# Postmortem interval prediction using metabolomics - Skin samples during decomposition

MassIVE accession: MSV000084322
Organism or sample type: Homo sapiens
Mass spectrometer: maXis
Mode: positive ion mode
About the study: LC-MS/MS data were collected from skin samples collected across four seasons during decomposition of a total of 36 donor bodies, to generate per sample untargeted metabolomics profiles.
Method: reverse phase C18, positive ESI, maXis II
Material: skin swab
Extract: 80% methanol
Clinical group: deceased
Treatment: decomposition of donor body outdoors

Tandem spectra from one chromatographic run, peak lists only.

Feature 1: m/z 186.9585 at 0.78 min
|m/z|Intensität|
|---|---|
|181.952|100|
|169.055|41|
|151.075|17|
|146.963|21|
|142.130|15|
|141.960|30|
|140.048|22|
|133.069|21|
|131.970|28|
|128.941|24|
|113.963|21|
|112.084|12|
|105.035|5|

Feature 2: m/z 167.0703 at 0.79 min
|m/z|Intensität|
|---|---|
|167.067|100|
|162.958|11|
|162.006|4|
|124.071|9|
|121.095|7|
|105.027|11|
|102.963|12|

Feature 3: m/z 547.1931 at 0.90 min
|m/z|Intensität|
|---|---|
|339.119|4|
|338.109|23|
|337.104|100|
|233.083|13|

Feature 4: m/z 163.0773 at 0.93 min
|m/z|Intensität|
|---|---|
|163.075|100|
|144.076|14|
|105.035|50|
|105.015|16|
|104.977|12|

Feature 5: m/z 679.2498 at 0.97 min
|m/z|Intensität|
|---|---|
|367.138|6|
|366.136|24|
|365.137|100|
|338.105|12|
|337.106|47|

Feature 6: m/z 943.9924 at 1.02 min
|m/z|Intensität|
|---|---|
|943.999|100|
|790.003|7|
|729.122|5|
|701.412|5|
|603.128|4|
|595.972|6|
|545.961|6|
|536.488|6|
|408.075|5|
|390.089|8|
|366.118|5|
|338.096|9|
|337.082|6|
|87.962|7|

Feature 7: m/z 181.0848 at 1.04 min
|m/z|Intensität|
|---|---|
|181.081|100|
|177.980|6|
|165.077|13|
|165.055|9|
|163.077|13|
|159.952|8|
|155.065|8|
|149.045|8|
|148.984|11|
|135.115|3|
|123.079|8|
|120.010|8|
|108.997|7|

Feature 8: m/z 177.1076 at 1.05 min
|m/z|Intensität|
|---|---|
|141.095|100|
|97.057|8|

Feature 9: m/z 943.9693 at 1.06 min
|m/z|Intensität|
|---|---|
|898.993|72|
|817.556|63|
|693.062|84|
|657.972|33|
|657.015|95|
|453.972|51|
|389.103|63|
|307.053|61|
|279.091|75|
|166.150|100|

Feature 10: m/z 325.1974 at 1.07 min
|m/z|Intensität|
|---|---|
|325.199|100|
|291.190|7|
|286.106|15|
|239.002|18|
|197.016|12|
|182.090|15|
|181.088|22|
|181.056|18|
|121.105|23|
|114.091|20|
|105.032|17|
|101.052|16|

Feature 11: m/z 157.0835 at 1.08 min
|m/z|Intensität|
|---|---|
|157.084|100|
|139.100|9|
|106.036|6|
|97.060|8|
|82.032|8|

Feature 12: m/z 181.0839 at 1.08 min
|m/z|Intensität|
|---|---|
|181.084|100|
|159.970|7|
|118.936|4|

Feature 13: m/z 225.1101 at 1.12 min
|m/z|Intensität|
|---|---|
|225.112|100|
|209.160|21|
|209.082|6|
|125.096|13|

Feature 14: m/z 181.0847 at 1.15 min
|m/z|Intensität|
|---|---|
|181.082|100|
|177.984|11|
|164.104|11|
|159.968|22|
|152.051|12|
|141.960|8|

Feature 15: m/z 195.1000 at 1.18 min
|m/z|Intensität|
|---|---|
|195.102|100|
|195.061|28|
|194.103|21|
|194.041|31|

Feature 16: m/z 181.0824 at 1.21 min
|m/z|Intensität|
|---|---|
|181.084|100|
|175.989|15|
|164.075|14|
|159.966|24|
|131.974|18|
|99.082|16|
|93.060|16|
|84.957|15|

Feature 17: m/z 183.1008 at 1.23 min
|m/z|Intensität|
|---|---|
|183.098|100|
|177.980|5|
|166.073|6|
|165.087|8|
|165.049|11|
|165.016|7|
|164.078|5|
|160.973|5|
|160.952|4|
|159.957|7|
|155.110|7|
|97.972|14|

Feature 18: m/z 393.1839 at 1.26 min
|m/z|Intensität|
|---|---|
|390.809|12|
|363.992|5|
|327.062|6|
|307.146|8|
|263.114|7|
|262.118|11|
|247.085|9|
|241.062|14|
|235.060|10|
|234.081|25|
|233.078|100|
|232.868|8|
|225.114|11|
|183.099|8|

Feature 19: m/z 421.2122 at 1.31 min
|m/z|Intensität|
|---|---|
|367.194|10|
|339.110|11|
|283.050|11|
|263.086|8|
|262.111|31|
|262.070|10|
|261.105|100|
|261.045|12|
|260.774|10|
|245.010|8|
|234.086|9|
|233.062|12|
|198.997|11|
|180.993|22|

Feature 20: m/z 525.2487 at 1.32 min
|m/z|Intensität|
|---|---|
|507.073|3|
|447.917|5|
|367.153|8|
|366.121|20|
|366.071|9|
|365.131|100|
|365.071|18|
|363.073|4|
|345.068|4|
|339.211|4|
|337.114|7|
|337.071|4|
|243.085|4|
|160.975|5|

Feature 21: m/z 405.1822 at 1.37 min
|m/z|Intensität|
|---|---|
|405.188|41|
|359.169|39|
|359.134|15|
|357.197|12|
|263.084|60|
|263.011|16|
|245.067|100|
|235.064|17|
|227.067|23|
|217.077|40|
|186.000|13|
|183.103|19|
|163.087|17|
|143.099|11|

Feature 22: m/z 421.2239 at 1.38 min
|m/z|Intensität|
|---|---|
|389.181|5|
|325.116|5|
|321.100|5|
|291.091|4|
|265.153|5|
|263.115|10|
|262.103|20|
|261.107|100|
|261.060|12|
|261.026|4|
|255.124|5|
|243.036|9|
|211.090|5|
|183.100|16|

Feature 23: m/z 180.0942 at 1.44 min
|m/z|Intensität|
|---|---|
|171.092|82|
|163.138|51|
|162.064|54|
|161.055|87|
|139.964|55|
|107.082|62|
|105.032|100|
|97.098|60|

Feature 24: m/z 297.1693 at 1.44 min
|m/z|Intensität|
|---|---|
|295.058|13|
|263.083|15|
|233.224|21|
|219.098|14|
|184.101|26|
|183.102|100|
|163.069|13|
|160.119|13|
|158.065|14|
|157.053|15|
|125.137|12|
|111.109|14|
|105.036|13|
|95.045|17|

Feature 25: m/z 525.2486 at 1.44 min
|m/z|Intensität|
|---|---|
|421.259|4|
|385.097|5|
|379.125|4|
|367.157|11|
|366.141|26|
|366.081|8|
|365.135|100|
|365.082|14|
|338.089|6|
|337.111|24|
|295.084|4|
|209.075|5|
|183.096|5|
|99.989|6|

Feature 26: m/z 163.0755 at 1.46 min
|m/z|Intensität|
|---|---|
|163.078|100|
|105.039|31|

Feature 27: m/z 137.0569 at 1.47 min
|m/z|Intensität|
|---|---|
|137.058|100|
|116.971|16|

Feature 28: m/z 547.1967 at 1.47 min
|m/z|Intensität|
|---|---|
|387.122|2|
|338.109|27|
|338.061|5|
|337.107|100|
|337.046|7|
|307.166|2|
|283.025|2|
|269.146|2|
|262.111|2|
|261.104|2|
|233.083|14|
|229.898|2|
|225.037|2|
|199.074|2|

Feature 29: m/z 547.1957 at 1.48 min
|m/z|Intensität|
|---|---|
|339.095|4|
|338.110|13|
|337.108|100|
|337.038|5|
|233.079|17|

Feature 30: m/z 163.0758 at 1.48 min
|m/z|Intensität|
|---|---|
|163.080|100|
|117.057|14|
|105.035|59|

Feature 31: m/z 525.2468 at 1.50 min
|m/z|Intensität|
|---|---|
|481.300|6|
|461.131|5|
|407.071|5|
|381.128|5|
|368.137|8|
|366.140|31|
|366.081|6|
|365.143|100|
|341.031|6|
|338.087|7|
|337.113|21|
|321.258|5|
|317.096|7|
|183.052|5|

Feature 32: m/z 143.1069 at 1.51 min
|m/z|Intensität|
|---|---|
|143.105|100|
|136.029|3|
|125.090|40|
|107.089|33|
|107.065|9|
|98.110|10|
|97.084|8|
|85.064|9|

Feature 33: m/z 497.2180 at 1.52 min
|m/z|Intensität|
|---|---|
|340.119|2|
|339.102|3|
|338.112|25|
|337.106|100|
|337.045|10|
|313.050|2|
|285.071|4|
|261.107|8|
|261.049|2|
|225.007|2|
|221.932|2|
|171.065|3|
|165.015|3|

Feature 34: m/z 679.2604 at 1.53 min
|m/z|Intensität|
|---|---|
|367.157|2|
|366.137|24|
|365.989|2|
|365.138|100|
|339.116|2|
|338.104|14|
|337.107|56|
|337.035|2|
|336.981|3|
|265.042|2|

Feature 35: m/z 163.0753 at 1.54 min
|m/z|Intensität|
|---|---|
|105.035|100|

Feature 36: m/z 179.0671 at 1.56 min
|m/z|Intensität|
|---|---|
|179.067|100|
|145.047|21|
|124.118|12|
|119.065|21|

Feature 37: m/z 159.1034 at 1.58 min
|m/z|Intensität|
|---|---|
|142.096|11|
|142.073|17|
|141.974|4|
|141.092|100|
|141.072|43|
|121.026|10|
|97.066|26|
|95.082|11|

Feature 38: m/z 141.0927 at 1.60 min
|m/z|Intensität|
|---|---|
|141.093|100|
|123.084|13|
|113.087|16|
|106.066|5|
|99.078|15|
|97.063|70|
|95.090|4|

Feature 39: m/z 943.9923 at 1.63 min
|m/z|Intensität|
|---|---|
|943.991|100|
|912.274|2|
|810.864|5|
|775.126|6|
|728.813|7|
|685.896|5|
|591.870|6|
|505.068|8|
|439.926|7|
|419.778|5|
|374.941|6|

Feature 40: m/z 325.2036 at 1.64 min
|m/z|Intensität|
|---|---|
|325.205|100|
|323.197|8|
|313.047|9|
|308.106|13|
|302.096|5|
|283.253|7|
|279.098|10|
|277.093|18|
|275.154|6|
|243.060|7|
|189.016|20|
|181.084|11|
|167.109|16|
|165.078|11|

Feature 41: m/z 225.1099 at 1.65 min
|m/z|Intensität|
|---|---|
|225.109|100|
|197.070|13|
|179.076|20|
|177.007|13|
|171.112|10|
|167.130|13|

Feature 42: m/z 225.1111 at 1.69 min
|m/z|Intensität|
|---|---|
|225.111|100|
|219.043|12|
|215.029|10|
|208.139|17|
|183.094|13|
|129.053|11|
|109.100|9|
|109.045|8|

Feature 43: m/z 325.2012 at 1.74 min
|m/z|Intensität|
|---|---|
|325.200|100|
|323.006|5|
|292.071|4|
|281.035|10|
|277.086|12|
|275.151|13|
|269.068|10|
|265.081|12|
|245.004|13|
|238.120|15|
|197.109|3|
|197.013|10|
|183.102|9|
|105.034|8|

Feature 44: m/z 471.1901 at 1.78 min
|m/z|Intensität|
|---|---|
|337.114|25|
|337.089|20|
|292.088|22|
|262.111|22|
|261.114|81|
|261.078|100|
|260.787|25|
|234.081|31|
|233.078|48|
|233.054|65|
|225.027|26|
|207.065|19|
|97.084|31|
|97.062|28|

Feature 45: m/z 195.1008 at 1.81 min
|m/z|Intensität|
|---|---|
|137.096|100|

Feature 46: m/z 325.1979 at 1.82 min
|m/z|Intensität|
|---|---|
|325.196|100|
|317.118|17|
|311.213|16|
|307.273|24|
|243.085|25|
|243.046|14|
|229.073|18|
|211.139|20|
|201.017|18|
|183.092|21|
|165.163|18|
|111.047|21|
|109.067|25|
|95.046|13|

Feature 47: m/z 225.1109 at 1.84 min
|m/z|Intensität|
|---|---|
|225.110|100|
|215.062|6|
|211.060|4|
|209.110|5|
|209.081|6|
|207.131|9|
|207.095|5|
|201.167|7|
|177.977|5|
|127.072|4|
|107.084|4|
|105.026|8|
|99.048|6|

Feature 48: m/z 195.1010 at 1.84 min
|m/z|Intensität|
|---|---|
|195.102|100|
|184.983|10|
|154.079|21|
|151.019|21|
|141.057|17|
|127.080|10|
|117.071|11|

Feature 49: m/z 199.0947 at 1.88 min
|m/z|Intensität|
|---|---|
|199.094|100|
|197.087|7|
|182.122|3|
|181.026|2|
|177.937|5|
|165.083|4|
|163.080|7|
|152.062|10|
|107.087|9|
|94.068|3|
|84.960|6|

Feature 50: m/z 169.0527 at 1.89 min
|m/z|Intensität|
|---|---|
|169.053|100|
|155.097|14|
|141.094|8|
|141.053|29|
|109.021|13|
|103.957|14|
|81.027|15|

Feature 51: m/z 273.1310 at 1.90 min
|m/z|Intensität|
|---|---|
|273.128|100|
|253.149|20|
|249.053|17|
|247.075|16|
|240.969|18|
|240.039|18|
|239.117|17|
|226.095|17|
|218.089|18|
|185.084|22|
|170.970|16|
|151.080|20|
|140.043|20|
|105.033|22|

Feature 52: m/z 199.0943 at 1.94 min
|m/z|Intensität|
|---|---|
|199.092|100|
|183.093|19|
|182.090|14|
|181.114|15|
|181.085|61|
|176.968|10|
|173.096|13|
|171.103|11|
|166.070|21|
|153.094|5|
|149.066|8|
|121.025|10|
|118.060|16|

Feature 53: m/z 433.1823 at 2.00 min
|m/z|Intensität|
|---|---|
|362.022|5|
|291.089|9|
|276.025|7|
|272.120|6|
|261.078|10|
|257.129|6|
|234.076|17|
|233.077|100|
|231.141|5|
|226.121|6|
|225.112|10|
|223.101|11|
|223.091|9|
|194.963|7|

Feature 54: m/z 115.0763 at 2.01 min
|m/z|Intensität|
|---|---|
|115.076|100|
|97.070|15|

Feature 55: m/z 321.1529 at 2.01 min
|m/z|Intensität|
|---|---|
|321.150|100|
|319.143|30|
|319.062|8|
|305.117|11|
|303.149|31|
|260.107|10|
|249.074|12|
|243.065|8|
|219.025|9|
|195.032|8|
|172.068|14|
|170.051|8|
|161.057|11|
|160.983|9|

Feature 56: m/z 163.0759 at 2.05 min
|m/z|Intensität|
|---|---|
|163.078|100|
|105.033|60|
|105.001|17|
|104.968|12|

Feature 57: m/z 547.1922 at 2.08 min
|m/z|Intensität|
|---|---|
|547.189|3|
|526.988|2|
|365.139|2|
|339.108|3|
|339.037|2|
|338.108|34|
|337.105|100|
|337.034|9|
|235.101|2|
|233.159|2|
|233.076|15|
|225.079|3|
|217.033|2|
|163.055|2|

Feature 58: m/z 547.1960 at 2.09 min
|m/z|Intensität|
|---|---|
|339.115|9|
|338.109|32|
|338.062|4|
|337.105|100|
|283.046|3|
|282.003|2|
|235.088|3|
|234.055|3|
|233.133|3|
|233.077|23|
|231.060|2|
|175.126|2|
|97.069|2|

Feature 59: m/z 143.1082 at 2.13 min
|m/z|Intensität|
|---|---|
|143.106|100|
|127.983|12|
|125.097|40|
|115.077|58|
|111.990|7|
|97.110|20|
|97.097|8|

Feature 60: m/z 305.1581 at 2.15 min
|m/z|Intensität|
|---|---|
|303.088|82|
|303.043|18|
|289.117|30|
|213.079|30|
|211.988|17|
|191.015|23|
|179.076|53|
|167.075|37|
|145.088|70|
|140.074|22|
|138.066|54|
|137.061|100|
|136.994|31|
|122.039|27|
